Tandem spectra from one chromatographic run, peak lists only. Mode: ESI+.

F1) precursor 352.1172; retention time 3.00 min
msms = [(329.102, 1000), (301.107, 816), (84.960, 415), (283.096, 300), (311.090, 290), (347.112, 233), (288.095, 123), (319.117, 122), (265.086, 107), (287.091, 73), (306.132, 53), (305.283, 49), (121.065, 46), (352.120, 43)]

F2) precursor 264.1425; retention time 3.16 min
msms = [(148.095, 1000), (147.092, 593), (264.142, 129), (160.075, 59), (136.076, 44), (137.079, 42), (219.112, 32), (236.148, 26), (129.115, 24), (91.055, 22), (218.081, 20)]

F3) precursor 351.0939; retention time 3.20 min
msms = [(283.105, 1000), (90.977, 648), (305.088, 435), (305.126, 56), (282.042, 45), (214.033, 32)]

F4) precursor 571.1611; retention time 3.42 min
msms = [(215.092, 1000), (129.031, 358), (361.020, 253), (142.039, 170), (333.057, 130), (109.050, 110), (543.161, 59), (216.099, 45), (233.126, 39), (379.034, 34), (208.975, 27), (141.040, 26), (525.163, 24), (333.019, 23)]

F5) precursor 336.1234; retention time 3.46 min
msms = [(86.097, 1000), (313.107, 646), (84.960, 355), (285.112, 209), (331.117, 186), (303.122, 99), (267.051, 94), (295.094, 57), (267.100, 44), (180.088, 33), (295.046, 33), (102.971, 32)]

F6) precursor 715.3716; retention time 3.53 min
msms = [(313.107, 1000), (331.117, 291), (505.233, 175), (84.960, 159), (285.112, 138), (295.096, 102), (303.123, 76), (336.123, 34), (267.102, 28), (477.237, 21), (523.241, 21)]

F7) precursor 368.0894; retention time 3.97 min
msms = [(340.097, 1000), (358.107, 306), (322.085, 140), (368.090, 102), (131.069, 41), (130.065, 40), (98.985, 39), (164.093, 30), (161.107, 28), (279.055, 26), (305.212, 26), (219.981, 25), (262.090, 24), (363.111, 24)]

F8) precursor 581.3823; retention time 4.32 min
msms = [(392.279, 1000), (161.096, 483), (434.290, 461), (175.112, 366), (189.128, 185), (245.190, 126), (147.080, 124), (203.143, 49), (105.070, 39), (87.045, 36), (147.117, 31), (133.101, 29), (119.086, 23), (165.091, 22)]

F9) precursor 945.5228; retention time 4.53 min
msms = [(945.524, 1000), (493.260, 535), (551.303, 517), (475.248, 187), (609.340, 153), (417.212, 106), (533.290, 89), (457.996, 75), (737.680, 69), (314.021, 67), (215.837, 62), (280.844, 60), (315.262, 56)]

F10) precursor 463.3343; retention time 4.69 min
msms = [(358.255, 1000), (463.334, 530), (175.112, 111), (161.096, 77), (189.127, 44), (245.190, 36), (288.176, 28), (274.161, 25)]

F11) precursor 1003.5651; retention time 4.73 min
msms = [(1003.562, 1000), (551.304, 721), (609.347, 328), (493.259, 238), (533.292, 134), (475.253, 106), (795.180, 81), (948.540, 75), (474.572, 72), (487.061, 72), (883.609, 71), (847.993, 70), (133.923, 64), (120.026, 57)]

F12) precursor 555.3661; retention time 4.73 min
msms = [(408.275, 1000), (392.279, 292), (175.112, 250), (161.096, 209), (189.127, 109), (147.081, 75), (245.190, 48), (105.070, 25), (164.093, 23)]

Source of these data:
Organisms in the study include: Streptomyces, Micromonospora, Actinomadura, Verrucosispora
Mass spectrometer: Q Exactive
Run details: material: bacterial culture crude extract; method: Q Exactive, C18, positive mode; strain: PTE-020; time: 7 days; medium: medium A1; extract: ethyl acetate
Data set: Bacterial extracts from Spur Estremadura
